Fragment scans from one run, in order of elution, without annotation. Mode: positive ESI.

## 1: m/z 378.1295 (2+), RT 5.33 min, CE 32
strong (>30%): 70.0653 86.0964 110.0713 129.1025 235.1194 270.6124 363.6559 364.1589
medium (5-30%): 60.0441 72.0807 74.0060 84.0440 84.0806 99.1147 102.0545 155.1171 156.0763 184.9320 185.0950 187.0893 203.1020 218.0868 227.0918 231.0973 241.0777 282.6088 291.6116 298.6013 315.1305 338.1274 347.1266 356.1309 364.6571 378.1330 393.1529 540.2189

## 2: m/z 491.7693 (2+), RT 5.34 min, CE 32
strong (>30%): 70.0653 72.0809 84.0446 84.0807 86.0964 110.0718 116.0708 129.1023 269.0440 297.0398 460.1024 478.1131
medium (5-30%): 74.0593 83.0601 98.0966 101.0708 102.0545 129.0678 130.0502 147.0762 156.0768 187.1443 209.1265 223.0393 240.1387 251.0329 268.9815 279.0293 315.0458 414.0956 420.2356 432.1095 434.2383 446.1142 483.2593 867.4621

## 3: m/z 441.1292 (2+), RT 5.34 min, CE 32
strong (>30%): 84.0447 84.0807 86.0965 110.0720 129.1027 136.0744 165.0556 182.0818 460.1031
medium (5-30%): 70.0659 72.0811 75.7570 87.0554 119.3931 156.0761 201.1247 213.2093 269.0414 419.7260 478.1155

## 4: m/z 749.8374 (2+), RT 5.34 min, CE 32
strong (>30%): 136.0759 221.0928 749.8428
medium (5-30%): 105.0659 106.0500 110.0718 119.0494 129.1023 148.0766 175.0719 181.0619 187.0727 193.0844 216.0979 226.1198 239.1506 240.1344 244.1301 272.1236 303.1289 337.1503 350.1344 355.1639 408.1774 465.1556 645.3002 653.8000 688.2989 692.8539 697.3163 732.3187 740.8445 741.3281 878.4248 1091.5033 1149.5149

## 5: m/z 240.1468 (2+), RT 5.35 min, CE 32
strong (>30%): 152.0951 153.1025 209.1469 231.1415
medium (5-30%): 69.0700 70.0651 81.0333 100.0753 112.0873 114.1034 123.0918 129.0699 130.0996 131.0866 132.0784 133.0860 144.0968 145.0872 151.1059 152.5971 153.6033 159.1035 166.0923 173.0996 175.0938 181.9186 182.1049 186.1441 200.1415 201.1325 208.1394 209.6491 222.1367 222.6383 226.0468 231.6419

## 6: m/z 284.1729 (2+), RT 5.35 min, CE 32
strong (>30%): 86.0965 87.0555 110.0718 156.0776 213.6424 222.6471 245.6482 286.0134 453.2981
medium (5-30%): 55.0546 59.2496 60.0446 69.0697 84.0810 164.6054 199.6437 204.6395 214.1444 226.1303 234.6380 236.6467 247.4258 302.0558 479.3090

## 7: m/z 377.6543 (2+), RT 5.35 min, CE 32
strong (>30%): 70.0653 110.0715 235.1198 270.6156 363.6567
medium (5-30%): 74.0058 86.0966 129.1029 142.0692 155.1181 166.0615 187.0901 189.1073 207.1253 241.0757 269.6080 271.1187 286.0972 286.5995 298.6004 315.1296 320.1397 346.1198 364.1574 443.1759 540.2220
weak (<5%): 84.0811 98.0601 138.0665 218.0887 221.0792 266.6033 307.1143 541.2188 572.1989 629.2555

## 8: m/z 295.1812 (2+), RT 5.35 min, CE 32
strong (>30%): 72.0809 74.0600 84.0444 84.0808 129.1025 240.1337 295.1770
medium (5-30%): 56.0498 86.0964 102.0556 118.0866 136.0759 140.0708 185.0918 203.1031 218.8689 222.1279 231.0987 231.1712 236.8774 248.9026 250.8943 256.1522 258.1430 262.8939 264.9922 270.1817 272.1789 286.1754 335.2091 353.2175 359.2658 371.2285 470.2939 472.2783 488.3042

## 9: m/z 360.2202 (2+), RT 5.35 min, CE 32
strong (>30%): 74.0602 84.0810 351.2157 351.7178 360.2199
medium (5-30%): 56.0498 70.0651 72.0809 84.0443 102.0553 110.0716 120.0657 129.1025 130.0516 156.0774 291.6842 300.6917 302.7950 328.2127 333.7002 334.2338 342.2114 342.7090 408.2662 426.2744 427.2825 433.2099 434.2063 444.2929 582.3583 600.3706 618.3819
weak (<5%): 112.0871 314.1840 583.3608 619.4023

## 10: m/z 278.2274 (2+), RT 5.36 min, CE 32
strong (>30%): 110.0713 128.1130 156.0769 262.8296 263.1628
medium (5-30%): 70.0652 72.0441 72.0809 79.0249 84.0444 84.0807 86.0962 95.0608 98.0947 112.1121 116.0698 121.1007 129.1387 136.0736 146.5979 149.0245 160.5948 166.6101 203.2201 205.9860 209.6379 302.2056 312.2053 372.9583

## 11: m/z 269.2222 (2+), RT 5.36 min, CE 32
strong (>30%): 72.0445 84.0442 84.0808 98.0962 112.1122 119.6002 128.1125 251.2055 260.2081 260.7098 269.2232
medium (5-30%): 57.0236 58.0653 70.0648 74.0599 101.9124 103.1221 110.0719 121.1010 129.1388 242.6992 287.1733 302.8253 351.6889 473.9533

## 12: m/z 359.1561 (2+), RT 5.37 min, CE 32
strong (>30%): 72.0807 84.0445 86.0966 110.0715 433.2063
medium (5-30%): 51.2982 70.0651 84.0809 85.0480 87.1004 88.0397 91.0570 101.0707 102.0552 112.0868 113.3243 129.1022 130.0494 132.1021 148.0608 152.0713 197.1289 201.1233 213.1219 239.1024 243.1351 257.1165 259.0953 293.5623 302.0081 306.6385 319.0821 327.0953 327.5855 384.0783 415.1950

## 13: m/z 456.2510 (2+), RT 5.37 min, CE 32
strong (>30%): 86.0965 110.0714 201.1235 456.2512
medium (5-30%): 84.0809 87.0553 88.0394 129.1023 141.1024 156.1020 183.1129 202.1272 229.1185 248.1584 251.1500 266.1611 342.1958 385.2187 398.7372 447.2466 447.7398 569.3403 683.3850
weak (<5%): 186.0878 322.1892 343.1606 436.2310 564.3239

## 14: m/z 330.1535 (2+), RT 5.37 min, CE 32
strong (>30%): 84.0444 86.0964
medium (5-30%): 56.0497 60.0445 69.0699 72.0810 74.0602 84.0805 90.0551 101.0712 113.0712 129.0667 129.1023 132.1023 141.0664 157.0607 185.0551 197.1288 203.1020 210.0879 216.0971 227.1127 228.0987 243.1342 244.0922 254.0768 263.1720 271.1046 272.0896 272.1778 290.1238 338.1462 339.1320 382.1336 430.3002 472.2745

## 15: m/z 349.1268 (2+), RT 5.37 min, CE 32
strong (>30%): 86.0965 248.0800 270.5900 327.1315
medium (5-30%): 84.0445 168.5525 174.5537 183.5583 197.5557 239.0733 247.5873 248.5803 253.0606 261.5843 262.0782 271.0912 285.6133 318.6206 327.6332 336.0986 364.0915 510.1675 540.1779
weak (<5%): 101.0713 141.0663 182.5505 184.0537 197.0639 206.5620 233.0758 261.0627 318.1256 395.1367 449.1472

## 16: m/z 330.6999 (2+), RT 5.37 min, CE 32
strong (>30%): 72.0809 74.0601 84.0444 86.0965 129.1023 272.1785
medium (5-30%): 56.0497 84.0808 90.0551 101.0712 113.0707 129.0690 132.1024 140.0717 141.0662 157.0609 185.0564 185.0932 197.1300 203.1026 210.0885 216.0965 231.0987 240.1380 243.1351 254.0766 258.1465 263.1748 272.0859 272.6805 290.1220 330.7015 338.1462 339.1278 430.3036 472.2777

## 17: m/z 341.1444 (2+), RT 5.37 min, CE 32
strong (>30%): 84.0446 86.0964 132.1024 141.0660 395.1624
medium (5-30%): 60.0447 100.0392 101.0709 106.0265 113.0709 123.0528 157.0612 185.0555 197.1281 210.0859 220.0797 222.0851 227.1150 239.6017 242.1488 243.1338 265.1130 267.1073 282.1362 301.1173 309.6251 310.6326 319.1461 338.1428 350.1446 378.1425 384.1491 478.2023 480.2064 497.2305 506.1927

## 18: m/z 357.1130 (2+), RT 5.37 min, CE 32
strong (>30%): 84.0446 86.0965 269.5706 380.0664
medium (5-30%): 101.0710 102.0553 110.0716 113.0709 132.1024 141.0661 176.5385 182.5401 197.1293 232.0551 240.5694 243.1331 255.5735 256.0722 269.0290 270.0709 277.5686 288.5957 291.5661 292.0655 303.6010 312.1146 312.6141 325.5974 326.1049 326.6045 334.1126 334.6123 335.1174 352.0704 392.0683 582.1248

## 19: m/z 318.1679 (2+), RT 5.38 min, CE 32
strong (>30%): 110.0716 295.1652 318.1643
medium (5-30%): 84.0443 84.0804 85.0277 86.0958 130.0501 156.0770 203.6266 277.1512 286.1601 286.6552 295.6642 309.1599
weak (<5%): 70.0649 81.0689 109.0624 117.2413 204.1294 218.8673 226.6295 245.1451 261.5741 268.1475 277.6529 309.6657 350.2314 406.2442 462.2496 480.2575

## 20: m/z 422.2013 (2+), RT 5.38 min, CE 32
strong (>30%): 70.0652 84.0444 110.0716 136.0756 165.0549 182.0810
medium (5-30%): 70.0288 72.0806 84.0809 86.0962 87.0553 88.0396 98.0238 102.0552 112.0864 120.0806 129.1025 147.0436 167.0821 185.0534 195.0763 213.0862 229.1548 241.0826 247.1065 350.1413 378.1342 422.2066 581.1937 598.2229 614.3174 615.2485
weak (<5%): 123.0448 184.0702 501.2042 556.2065

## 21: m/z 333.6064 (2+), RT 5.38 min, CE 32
strong (>30%): 84.0444 86.0964 99.0553 101.0709 139.0509 175.5319 226.0535 239.0554 254.0633 254.5640 268.5594
medium (5-30%): 72.0811 84.0810 110.0719 112.0635 132.1020 156.0784 157.0604 181.5314 190.5376 195.0649 196.0715 197.1304 204.5356 223.1077 231.0483 259.0783 266.5680 268.0610 275.0819 282.5982 290.0861 325.0957 350.0540 377.0410 378.0435

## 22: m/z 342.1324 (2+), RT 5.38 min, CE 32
strong (>30%): 84.0444 86.0965 110.0716
medium (5-30%): 70.0289 74.0603 84.0811 87.0553 87.0997 88.0394 101.0712 113.0710 120.0660 129.1026 132.1020 141.0659 157.0615 158.0925 159.0773 166.0609 186.0884 197.1278 243.1349 248.1591 251.1511 266.1649 285.1774 290.1644 301.6119 310.6201 319.1311 333.6854 385.2266 424.1037 479.2021 498.2880 507.1951

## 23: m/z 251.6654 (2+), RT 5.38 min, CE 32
strong (>30%): 86.0965 129.1023 132.0808 206.1176 206.9799
medium (5-30%): 69.0701 84.0809 110.0713 138.0527 147.1145 152.0712 154.0866 174.0913 178.0875 188.9672 207.9795 218.9803 222.1221 236.9938 240.1322 258.1434 371.2269 389.2381
weak (<5%): 187.8690 453.3361

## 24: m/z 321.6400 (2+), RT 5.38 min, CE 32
strong (>30%): 84.0445 86.0965
medium (5-30%): 56.0501 60.0448 69.0702 72.0810 84.0818 101.0715 102.0555 113.0711 132.1029 141.0659 153.0655 157.0598 185.0570 197.1278 199.0707 210.0888 227.1164 233.5836 243.1364 244.0929 254.0777 272.0888 281.1247 282.1105 290.1241 290.6253 300.1037 309.1198 338.1473 339.1350 353.1053
weak (<5%): 129.0667 259.1240 271.1037

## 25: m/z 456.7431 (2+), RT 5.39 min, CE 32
strong (>30%): 86.0965 110.0714 201.1234
medium (5-30%): 84.0810 87.0553 88.0393 129.1023 141.1021 156.1027 183.1134 202.1264 229.1187 248.1588 266.1615 385.2229 447.2489 456.7498 683.3784 684.3735
weak (<5%): 120.0659 138.0914 186.0877 251.1509 342.1938 436.2299 447.7431 569.3425

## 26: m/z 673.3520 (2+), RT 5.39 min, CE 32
strong (>30%): 129.1024 651.3571 651.8583
medium (5-30%): 130.0501 131.0816 147.0766 186.1241 214.1194 234.1082 242.1134 490.2625 642.3535
weak (<5%): 419.2261 578.3224 636.3542 642.8447

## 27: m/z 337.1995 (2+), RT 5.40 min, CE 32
strong (>30%): 110.0715 156.0771 328.1944 337.1998
medium (5-30%): 314.1981 328.6959 433.3083 490.3270 518.3222 519.3297 536.3334
weak (<5%): 350.2317 491.3325

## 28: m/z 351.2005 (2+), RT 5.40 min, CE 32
strong (>30%): 72.0809 175.1187 186.1239 274.1873 488.2834
medium (5-30%): 70.0651 84.0447 84.0812 86.0967 87.0557 88.0398 101.0715 110.0714 127.0862 141.1017 158.0933 169.0972 187.1064 214.1183 222.1509 251.1402 257.1617 275.1900 295.1577 299.1734 306.2064 313.1721 329.1306 334.1719 334.6778 345.5178 389.2170 489.2896
weak (<5%): 129.1033 142.0988 152.0705

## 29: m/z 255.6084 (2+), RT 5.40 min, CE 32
strong (>30%): 95.0607 110.0717 136.0873 156.0779 164.0828 210.6116 233.6142
medium (5-30%): 64.2791 75.1965 81.0451 84.0447 113.9555 120.0811 178.0934 196.9196 211.1134 216.5485 223.0627 225.0432 234.1155 237.0759 241.0346

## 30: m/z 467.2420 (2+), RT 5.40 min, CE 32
strong (>30%): 72.0812 84.0445 84.0810 86.0968 110.0717 129.1024 461.2477 461.5749 461.9048 467.2420
medium (5-30%): 70.0654 83.0609 88.0390 101.0711 105.0664 129.0670 147.0763 156.0774 181.0613 186.1246 201.1231 216.0993 221.1039 240.1373 382.2380 407.7166 408.2120 449.9033 450.7655 455.5679 455.8980 458.7373 462.2404 490.2577 514.7930 578.8240

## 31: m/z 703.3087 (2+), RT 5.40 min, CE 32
strong (>30%): 102.0551 110.0716 129.1020 185.0913
medium (5-30%): 101.0715 129.0666 156.0758 176.1185 179.0923 184.1092 185.1647 193.0815 194.0921 212.1019 213.0860 216.0975 226.1205 231.0957 241.0824 259.0890 342.1326 385.1321 629.2786 659.2820 689.3445 694.3493 694.8408 695.3293 696.3412 696.6782 697.0033 697.3293 712.3640 761.8877 762.3815 954.4386

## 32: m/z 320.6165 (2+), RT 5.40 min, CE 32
strong (>30%): 86.0963 188.0705 205.0977 298.6216
medium (5-30%): 56.0498 81.0704 84.0445 88.0396 102.0547 110.0716 113.0710 130.0659 132.0811 143.0459 146.0607 158.0836 159.0924 189.0759 226.0632 243.0771 256.1068 260.1036 274.1199 285.0868 289.6154 290.1176 299.1260 302.1161 453.1294
weak (<5%): 99.0805 131.0685 187.0855 201.1111 206.1008 242.0828 275.1162

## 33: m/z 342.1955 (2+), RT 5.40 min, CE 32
strong (>30%): 84.0446 86.0964 101.0710 110.0715 158.0924 342.1912
medium (5-30%): 69.6481 70.0289 72.0807 74.0602 75.5582 84.0806 87.0554 88.0392 102.0546 129.1018 132.1019 141.0662 159.0762 186.1699 197.1291 234.1209 251.1469 266.1626 310.6133 333.6829 334.1785

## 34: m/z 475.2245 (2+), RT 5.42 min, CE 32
strong (>30%): 72.0809 84.0446 110.0717 129.1021 148.0600 201.1236 229.1186 247.1292
medium (5-30%): 70.0652 74.0601 83.0613 84.0810 86.0965 101.0708 102.0553 130.0499 141.1011 142.0873 147.0770 156.1023 187.1455 229.1679 251.1502 283.1672 328.1866 462.2850 468.9054 469.2338 470.9885 561.9345 562.2659 599.6224
weak (<5%): 305.6356 804.2961

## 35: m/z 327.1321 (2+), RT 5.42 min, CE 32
strong (>30%): 234.0387 262.0344 309.0297
medium (5-30%): 98.9842 233.0343 247.0459 261.0278 280.0282 280.9985 296.0224 310.0231
weak (<5%): 235.0426 246.0455 260.0233 263.0362 266.0115

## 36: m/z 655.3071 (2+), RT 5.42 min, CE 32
strong (>30%): 110.0714 655.3077
medium (5-30%): 129.1024 156.0771 207.1242 235.1189 319.1403 465.2246 493.2196 526.2582 564.7708 565.2703 573.7757 646.3046 646.7988
weak (<5%): 120.0810 162.1024 166.0616 176.1192 195.0851 231.1134 273.1288 301.1292 387.1922 435.7192 504.2191 526.7542 550.2421 550.7742 551.2711 574.2740 608.3279 632.3115 636.3210 817.3988 991.4758

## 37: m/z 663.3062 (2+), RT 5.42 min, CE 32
strong (>30%): 110.0715 663.3112
medium (5-30%): 129.1022 207.1240 235.1202 319.1397 465.2213 493.2160 504.2208 534.2532 572.7689 573.2755 654.3168 654.8063
weak (<5%): 101.0708 111.0745 120.0808 156.0768 166.0611 185.1653 195.0871 221.1041 231.1100 301.1313 323.1461 534.7559 550.2538 558.7676 559.2687 567.2638 581.7772 655.3015 678.3003 822.3877 833.3869 1007.4702

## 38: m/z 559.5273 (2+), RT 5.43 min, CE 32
strong (>30%): 84.0445 84.0809 86.0964 102.0550 110.0715 129.1022 130.0498 140.0701 147.0763 554.5269 554.7764 559.5275
medium (5-30%): 83.0604 101.0712 167.0812 184.1085 185.0907 194.0921 195.0742 212.1034 213.0863 226.1207 241.0826 452.1783 523.6018 523.9310 555.0254 555.2592 556.9545 631.3253 668.3428 668.6718 669.0069 674.3674 674.6718 696.3461

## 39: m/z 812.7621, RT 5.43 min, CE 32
strong (>30%): 72.0810 84.0444 84.0811 86.0970 101.0719 102.0553 110.0714 146.0688 185.0909 185.1645 203.1070 213.1614 216.0548 231.0996 243.1371 302.7978 360.1394 754.6910

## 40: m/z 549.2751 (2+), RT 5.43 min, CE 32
strong (>30%): 84.0445 86.0964 110.0716 186.1239 549.2742
medium (5-30%): 83.0601 84.0813 88.0390 101.0709 102.0551 111.0742 127.0864 129.1027 130.0499 136.0760 141.1020 147.0760 156.0772 169.0972 183.1133 201.1221 214.1190 237.1246 442.2174 532.2679 535.2488 540.2568 584.5909 584.9331 627.9354 669.3180 670.3245 715.3732 784.3529 883.4161 884.4102

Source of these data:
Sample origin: Homo sapiens
Instrument: Thermo Q Exactive HF-X Orbitrap
Birth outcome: Not-live birth
Material: seminal plasma
Clinical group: low semen quality
Sample: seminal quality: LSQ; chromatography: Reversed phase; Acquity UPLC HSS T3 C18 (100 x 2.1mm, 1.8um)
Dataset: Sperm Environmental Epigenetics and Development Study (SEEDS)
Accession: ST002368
